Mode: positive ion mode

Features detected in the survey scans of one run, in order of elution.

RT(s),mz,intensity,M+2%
796,417.242,1.8e1,-
796,290.616,1.5e1,-
796,338.289,1.5e1,-
796,117.961,1.4e1,-
796,578.203,1.0e1,-
796,112.087,4.1e0,-
797,115.966,2.4e1,-
797,541.193,2.4e1,-
797,140.953,8.1e0,-
797,570.473,7.1e0,-
797,113.515,5.1e0,-
797,506.235,6.9e0,-
798,112.515,2.5e1,-
798,582.247,8.1e0,-
798,100.011,1.6e1,-
799,966.545,1.0e1,-
799,140.998,3.3e1,-
799,137.968,1.2e1,-
800,466.274,2.4e1,-
800,223.992,2.3e1,-
800,165.985,2.1e1,-
800,101.010,1.0e1,-
800,183.971,6.1e0,-
800,158.961,2.7e1,-
801,109.517,6.1e0,-
801,112.521,2.7e1,-
801,145.954,2.1e1,-
802,100.014,1.6e1,-
802,149.939,5.1e0,-
803,243.889,3.5e1,-
803,241.888,2.5e1,-
803,110.020,2.1e1,-
803,291.614,1.5e1,-
803,578.193,1.2e1,-
803,482.419,6.1e0,-
804,141.983,3.4e1,-
804,141.956,1.9e1,-
804,144.987,1.1e1,-
804,256.916,9.1e0,-
804,474.282,6.1e0,-
